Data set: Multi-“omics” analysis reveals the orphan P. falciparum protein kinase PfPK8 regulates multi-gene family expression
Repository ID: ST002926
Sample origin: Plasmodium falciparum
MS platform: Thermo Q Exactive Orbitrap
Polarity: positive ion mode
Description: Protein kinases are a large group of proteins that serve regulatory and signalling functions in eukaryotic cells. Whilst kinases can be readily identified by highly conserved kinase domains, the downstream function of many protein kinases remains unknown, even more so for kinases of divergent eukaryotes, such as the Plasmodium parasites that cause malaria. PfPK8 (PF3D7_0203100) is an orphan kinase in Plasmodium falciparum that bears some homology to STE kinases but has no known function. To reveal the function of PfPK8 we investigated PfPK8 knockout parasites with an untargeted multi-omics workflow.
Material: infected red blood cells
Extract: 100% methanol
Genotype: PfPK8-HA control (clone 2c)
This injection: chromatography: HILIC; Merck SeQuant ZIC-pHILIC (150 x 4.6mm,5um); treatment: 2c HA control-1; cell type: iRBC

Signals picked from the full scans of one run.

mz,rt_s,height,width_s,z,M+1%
340.315,675,1.9e5,9,-,-
786.164,676,4.3e5,16,1,41
212.074,676,3.4e5,7,-,-
808.146,676,1.7e5,15,-,-
425.167,676,1.3e5,10,-,-
356.143,677,3.9e5,20,-,-
515.224,677,3.6e5,15,-,-
343.190,677,3.1e5,15,-,-
297.145,677,2.1e5,11,-,-
133.099,677,2.1e5,13,-,-
300.706,677,1.4e5,15,-,-
213.178,677,1.2e5,10,-,-
348.202,677,1.2e5,12,-,-
244.129,677,1.2e5,11,-,-
154.084,678,8.8e5,16,-,-
263.196,678,7.3e5,14,1,13
299.711,678,3.9e5,38,-,-
285.179,678,2.3e5,4,-,-
362.192,678,2.3e5,15,-,-
740.520,678,2.0e5,61,-,-
258.181,678,1.8e5,39,-,-
163.075,678,1.8e5,5,-,-
307.213,678,1.7e5,3,-,-
590.815,678,1.6e5,5,-,-
314.181,678,1.6e5,11,-,-
176.066,679,2.5e5,13,-,-
213.160,679,1.8e5,20,-,-
373.252,679,1.2e5,9,-,-
132.112,680,1.3e6,13,-,-
462.349,680,3.2e5,21,-,-
453.411,680,2.5e5,32,-,-
347.249,680,2.2e5,7,2,22
340.706,680,1.4e5,7,-,-
455.220,680,1.3e5,13,-,-
286.310,681,2.4e5,54,-,-
133.100,681,1.9e5,6,-,-
720.547,681,1.4e5,20,-,-
726.624,681,1.3e5,10,1,41
187.135,681,1.2e5,8,-,-
241.155,682,2.1e5,18,-,-
132.112,683,9.6e5,4,-,-
392.203,683,1.9e5,13,-,-
393.198,683,1.5e5,8,-,-
209.090,683,1.4e5,14,-,-
340.303,684,6.5e5,11,2,45
242.284,684,5.6e5,73,-,-
399.234,684,4.7e5,14,-,-
300.204,684,3.5e5,21,-,-
581.340,684,3.0e5,13,-,-
516.243,684,2.9e5,11,-,-
768.551,684,2.1e5,36,-,-
195.122,684,1.9e5,22,-,-
215.128,684,1.7e5,8,-,-
220.118,684,1.4e5,5,-,-
227.199,684,1.3e5,5,-,-
274.164,684,1.2e5,10,-,-
337.679,685,1.2e6,15,2,36
104.071,685,1.1e6,103,1,3
260.149,685,5.7e5,52,-,-
299.220,685,5.4e5,16,-,-
348.257,685,4.4e5,152,-,-
132.091,685,3.4e5,10,-,-
234.134,685,3.2e5,194,-,-
245.149,685,2.4e5,176,-,-
133.072,685,2.2e5,56,-,-
674.351,685,2.0e5,15,1,57
123.080,685,1.8e5,24,-,-
132.965,685,1.5e5,4,-,-
207.098,685,1.4e5,19,-,-
136.022,685,1.3e5,11,-,-
253.079,686,2.3e5,20,-,-
257.150,686,1.4e5,12,-,-
211.144,686,1.2e5,10,-,-
261.108,687,1.6e5,13,-,-
526.874,687,1.4e5,8,-,-
471.220,687,1.4e5,12,-,-
372.249,688,7.1e5,267,-,-
166.107,688,6.8e5,13,-,-
187.080,688,1.9e5,11,-,-
340.192,688,1.3e5,9,-,-
516.744,688,1.3e5,17,-,-
598.418,688,1.2e5,29,-,-
194.118,690,3.2e5,89,-,-
172.040,690,3.0e5,12,-,-
343.306,690,2.1e5,38,-,-
194.022,690,1.5e5,7,-,-
104.053,691,9.4e5,10,-,-
187.090,691,6.9e5,5,-,-
262.103,691,6.4e5,17,1,13
217.096,691,4.8e5,12,-,-
150.063,691,3.9e5,11,-,-
377.154,691,3.5e5,15,-,-
150.075,691,3.5e5,5,-,-
393.128,691,1.9e5,12,-,-
257.124,691,1.9e5,23,-,-
428.206,691,1.7e5,15,-,-
348.170,691,1.5e5,9,-,-
443.196,692,2.9e5,15,-,-
388.157,692,2.7e5,12,-,-
283.090,692,2.2e5,15,-,-
